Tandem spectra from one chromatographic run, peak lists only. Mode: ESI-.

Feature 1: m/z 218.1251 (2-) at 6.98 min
199.8380 = 2
198.9998 = 2
198.9813 = 2
182.8813 = 1
181.8965 = 5
178.9929 = 2
174.9901 = 6
173.9960 = 2
172.8828 = 1
172.8671 = 4
170.9868 = 1
159.8597 = 28
158.8928 = 2
158.8459 = 4
146.0299 = 2
128.8779 = 8
127.8695 = 100
125.8728 = 2
108.5725 = 1
106.5215 = 1
89.3460 = 1
72.4111 = 1
69.4880 = 1
63.6669 = 1
61.9870 = 2
60.5607 = 2
52.7640 = 1

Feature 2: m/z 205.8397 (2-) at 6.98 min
205.8398 = 3
161.8495 = 27
160.8417 = 30
157.8626 = 25
125.8725 = 100
123.8769 = 2
60.9220 = 1

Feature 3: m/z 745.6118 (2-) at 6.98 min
702.0180 = 95
112.9847 = 45
68.3079 = 50
60.9206 = 100
53.7010 = 51

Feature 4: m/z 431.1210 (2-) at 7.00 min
411.0015 = 18
390.9865 = 7
253.8513 = 3
231.1009 = 6
231.0752 = 100
231.0119 = 8
199.0376 = 61
187.0981 = 4
173.0577 = 41
171.0549 = 4
162.8396 = 5
160.8420 = 6
143.0499 = 6
115.9407 = 3
81.0680 = 3
61.7573 = 4
60.9247 = 5
60.9218 = 8
51.5639 = 3

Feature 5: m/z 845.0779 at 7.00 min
845.0701 = 22
581.4762 = 12
316.1407 = 10
215.9461 = 100
213.9523 = 10

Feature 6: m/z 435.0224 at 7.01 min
435.0235 = 100
415.0140 = 2
395.0102 = 1
374.9907 = 1
347.0122 = 2
327.0069 = 3
307.0021 = 1
301.6981 = 1
233.0065 = 1
218.0621 = 1
218.0365 = 2

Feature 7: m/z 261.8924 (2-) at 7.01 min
279.8581 = 8
261.8930 = 56
246.8692 = 41
243.8087 = 3
242.9181 = 17
241.9961 = 3
228.9030 = 21
225.8375 = 7
224.9089 = 9
223.8395 = 54
220.8540 = 8
219.8455 = 100
218.6870 = 11
210.8924 = 12
202.8880 = 6
201.8360 = 2
184.8765 = 6
162.8386 = 2
160.8416 = 22
153.8683 = 4
133.2251 = 2
125.8728 = 2
102.1745 = 2
99.9251 = 4
88.3839 = 2
60.5823 = 3
59.5064 = 2
59.4734 = 2
59.3152 = 2
56.4305 = 2
53.5922 = 2

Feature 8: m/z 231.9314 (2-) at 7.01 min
239.8215 = 6
218.9232 = 10
218.6716 = 23
204.8845 = 9
187.9421 = 49
186.9342 = 36
186.9188 = 8
183.8950 = 6
181.8976 = 23
175.9415 = 79
160.0448 = 8
159.8603 = 26
159.0423 = 8
157.9311 = 13
147.9465 = 13
144.9229 = 22
143.9517 = 39
142.9435 = 23
141.9363 = 6
134.0461 = 4
130.0540 = 5
129.9356 = 24
128.8773 = 16
127.8697 = 100
116.9276 = 42
115.9198 = 47
113.9408 = 8
100.9327 = 35
99.9250 = 71
98.0796 = 4
96.2024 = 4
93.4608 = 4
85.9458 = 7
84.9377 = 21
60.5809 = 8

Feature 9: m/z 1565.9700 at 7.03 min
1443.0175 = 31
720.8998 = 29
555.9381 = 29
441.8910 = 25
242.3814 = 25
239.3320 = 23
219.1075 = 100
191.8646 = 32
177.4133 = 24
129.1752 = 21

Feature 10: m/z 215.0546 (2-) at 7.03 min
219.1171 = 6
203.7503 = 2
197.1183 = 3
195.0062 = 3
194.9872 = 13
186.8977 = 5
182.8595 = 10
175.0017 = 1
170.9446 = 2
170.8704 = 3
166.9925 = 9
159.0419 = 3
157.8626 = 28
154.7874 = 1
153.1276 = 3
128.9948 = 3
127.8693 = 2
126.8805 = 7
125.8725 = 100
122.8936 = 5
111.2786 = 1
102.2493 = 2
78.9177 = 2
78.3534 = 1
61.9873 = 2
61.5533 = 1
60.5706 = 1
60.5675 = 2
59.0128 = 2
58.8720 = 1

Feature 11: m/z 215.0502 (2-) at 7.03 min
219.1116 = 5
197.1190 = 3
195.0062 = 3
194.9877 = 15
186.8977 = 4
185.8758 = 2
182.8589 = 13
170.8711 = 3
166.9928 = 9
159.0423 = 4
157.8625 = 27
155.0100 = 2
153.1283 = 2
151.9645 = 1
130.8500 = 2
128.9953 = 4
126.8802 = 8
125.8725 = 100
122.8935 = 6
79.7404 = 1

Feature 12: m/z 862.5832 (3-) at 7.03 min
863.0684 = 100
862.0728 = 24

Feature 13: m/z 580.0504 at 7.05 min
580.0505 = 100
560.0392 = 2
559.0379 = 3
540.0438 = 1
491.0508 = 2
452.2309 = 1
367.0351 = 8
60.9235 = 2

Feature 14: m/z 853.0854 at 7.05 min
853.0815 = 100
702.7589 = 25
486.8793 = 21
301.7094 = 33
213.0143 = 28
163.9439 = 18
77.9670 = 19
60.9232 = 25
60.9199 = 41

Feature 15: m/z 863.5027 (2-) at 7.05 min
702.7166 = 42
435.0237 = 44
316.1659 = 33
301.6534 = 66
282.0692 = 40
214.1665 = 30
213.0148 = 81
127.9653 = 30
114.5681 = 31
108.9339 = 34
88.3001 = 31
88.1867 = 32
60.9204 = 100

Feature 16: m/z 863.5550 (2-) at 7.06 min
702.7294 = 57
301.6544 = 57
213.0145 = 80
92.0290 = 34
60.9201 = 100

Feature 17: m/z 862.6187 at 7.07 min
249.2256 = 40
213.0152 = 100

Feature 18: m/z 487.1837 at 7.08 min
487.1829 = 68
301.7100 = 4
259.1068 = 100
204.0455 = 4
173.0582 = 10
135.1204 = 4
85.0398 = 6
73.0398 = 73

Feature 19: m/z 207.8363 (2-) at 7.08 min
219.4875 = 2
207.8374 = 5
176.8584 = 2
163.9858 = 1
163.8466 = 41
162.9821 = 1
162.8386 = 42
161.8852 = 2
159.8597 = 28
157.8625 = 11
127.8695 = 100
125.8725 = 51
118.9923 = 1

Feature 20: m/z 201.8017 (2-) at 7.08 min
219.8458 = 9
216.0960 = 4
201.8020 = 88
184.8768 = 2
166.8328 = 32
164.8357 = 100
159.8934 = 11
159.8783 = 3
141.8676 = 8
61.9873 = 1

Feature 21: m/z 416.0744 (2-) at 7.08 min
381.1060 = 3
328.0103 = 2
301.6581 = 5
294.3837 = 2
216.0809 = 18
169.3264 = 2
168.9949 = 2
162.8386 = 7
161.0396 = 2
160.8417 = 100
157.6657 = 2
106.8125 = 2
73.5130 = 2
61.7265 = 2
60.7244 = 5
58.6148 = 2
57.3944 = 2

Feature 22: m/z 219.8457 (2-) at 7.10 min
219.8455 = 100
202.8869 = 2
201.8808 = 1
201.8348 = 1
184.8762 = 1
161.8566 = 1
160.8417 = 9
159.8932 = 1
129.8666 = 2

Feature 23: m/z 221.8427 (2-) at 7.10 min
221.8425 = 100
219.8456 = 1
218.9310 = 1
204.8831 = 1
203.8767 = 1
203.8318 = 3
202.8869 = 1
201.8795 = 1
186.8728 = 1
184.8762 = 1
176.8365 = 3
162.8386 = 12
161.8937 = 1

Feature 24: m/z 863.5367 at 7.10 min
702.0566 = 55
481.0354 = 37
333.9651 = 35
301.7090 = 63
264.1669 = 37
213.0150 = 100
60.9217 = 78
60.9183 = 44

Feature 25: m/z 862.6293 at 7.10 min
436.0650 = 26
301.6983 = 24
219.0043 = 100
213.0157 = 65
209.2025 = 25
189.9812 = 30
112.9847 = 20
65.0472 = 21

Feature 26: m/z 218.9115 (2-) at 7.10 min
202.8869 = 17
201.8786 = 12
201.8351 = 35
198.9998 = 29
198.9807 = 33
190.9924 = 13
184.8766 = 12
178.9925 = 21
175.0372 = 11
174.9893 = 49
172.8833 = 8
170.9870 = 18
160.8417 = 100
159.8930 = 8
158.8925 = 12
157.8851 = 9
154.9919 = 9
132.9904 = 9
129.8667 = 24
128.8694 = 11
127.8699 = 9
61.9871 = 14

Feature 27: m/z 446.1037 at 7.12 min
446.1039 = 32
409.1393 = 2
276.7841 = 2
236.7759 = 2
162.8387 = 100
160.8422 = 5
115.0751 = 2
93.0102 = 2
77.9998 = 2
60.9226 = 4

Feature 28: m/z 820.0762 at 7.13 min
820.0748 = 100
702.0356 = 31
243.7832 = 19
195.0285 = 20
92.0915 = 18
60.9221 = 52

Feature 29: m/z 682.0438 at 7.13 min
682.0410 = 47
677.9615 = 5
650.0572 = 7
453.0333 = 100
278.7635 = 5
239.0102 = 4
213.0146 = 33
143.0112 = 19
92.9953 = 4
60.9323 = 9
60.9289 = 7

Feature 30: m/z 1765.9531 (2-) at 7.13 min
1420.7150 = 27
1097.2175 = 23
712.8008 = 100
542.5273 = 24
533.9398 = 24
234.4581 = 22
168.6655 = 23

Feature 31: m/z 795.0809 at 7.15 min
795.0780 = 100
465.8621 = 31
364.9388 = 26
219.0215 = 87
72.9954 = 24

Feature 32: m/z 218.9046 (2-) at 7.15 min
215.8879 = 51
215.8619 = 25
202.8876 = 15
201.8797 = 12
201.8345 = 37
198.9995 = 28
198.9822 = 32
190.9927 = 13
184.8759 = 18
178.9924 = 28
175.0370 = 19
174.9898 = 57
172.8829 = 10
170.9870 = 21
160.8415 = 100
159.8934 = 8
158.8921 = 13
142.8972 = 9
132.9900 = 15
129.8663 = 27
128.8700 = 9
127.8695 = 11
61.9872 = 13
60.7494 = 15

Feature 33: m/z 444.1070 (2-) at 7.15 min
463.1827 = 2
444.1068 = 35
409.1394 = 2
403.9824 = 1
304.3158 = 1
299.3768 = 2
218.2046 = 2
217.5051 = 9
162.8382 = 7
160.8417 = 100
148.9474 = 1
147.1078 = 1
126.8811 = 2
114.5129 = 1
114.0911 = 1
82.4608 = 2
80.8855 = 2
60.6278 = 2
59.2759 = 2
58.1346 = 1

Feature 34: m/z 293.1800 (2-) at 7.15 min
293.1798 = 100
272.9966 = 4
252.9899 = 5
244.9849 = 2
242.9864 = 1
217.5997 = 5
170.3324 = 1
168.0806 = 1
164.8355 = 2
153.4629 = 1
140.8093 = 1
132.2284 = 1
103.9190 = 2
96.9592 = 51
92.9944 = 2
87.9760 = 1
60.6230 = 2
56.3554 = 1

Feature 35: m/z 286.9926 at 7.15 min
286.9925 = 100
266.9844 = 24
247.0002 = 5
239.0177 = 3
236.9949 = 4
226.9921 = 8
218.9873 = 3
216.9892 = 6
73.0395 = 3

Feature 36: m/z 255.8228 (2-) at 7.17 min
255.8232 = 2
219.8455 = 100
217.8502 = 2

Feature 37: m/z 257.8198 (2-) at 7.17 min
257.8190 = 2
221.8425 = 100
219.8456 = 47
203.8316 = 2

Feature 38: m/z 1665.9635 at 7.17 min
1348.9852 = 11
818.8871 = 10
528.4227 = 10
342.3451 = 9
215.5698 = 100
215.5440 = 20

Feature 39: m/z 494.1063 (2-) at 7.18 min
494.1065 = 21
458.1298 = 73
456.1353 = 26
234.9241 = 9
222.8504 = 100
220.8535 = 38
219.0414 = 27
204.8389 = 27
202.8889 = 12
192.4857 = 10
184.8773 = 13
170.1142 = 10
96.9589 = 16
73.6825 = 8
71.6564 = 9
60.5727 = 19
58.4717 = 8

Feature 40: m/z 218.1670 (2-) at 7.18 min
199.8394 = 2
198.9998 = 3
198.9816 = 3
190.9933 = 2
181.8968 = 5
178.9920 = 3
175.0381 = 2
174.9896 = 7
173.9949 = 2
172.8673 = 4
170.9866 = 2
164.9517 = 1
159.8596 = 29
158.8923 = 3
158.8461 = 5
158.1005 = 1
154.9911 = 2
146.0317 = 2
142.8974 = 1
132.9897 = 2
128.8775 = 7
127.8695 = 100
126.7597 = 1
125.8720 = 2
67.4258 = 2
61.9872 = 2
60.5700 = 2
56.5258 = 1
50.2696 = 1

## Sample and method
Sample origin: Danio rerio
MS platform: Thermo Q Exactive HF-X Orbitrap
Study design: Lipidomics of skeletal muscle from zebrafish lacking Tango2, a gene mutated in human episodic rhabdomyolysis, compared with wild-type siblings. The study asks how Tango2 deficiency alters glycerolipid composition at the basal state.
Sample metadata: genotype: tango2 mutant; method: reversed phase C18, positive/negative switching, lipidomics; time: 4 weeks; material: muscle; chromatography: Reversed phase; ACQUITY UPLC BEH C18 (100 x 2.1mm,1.7um)
Data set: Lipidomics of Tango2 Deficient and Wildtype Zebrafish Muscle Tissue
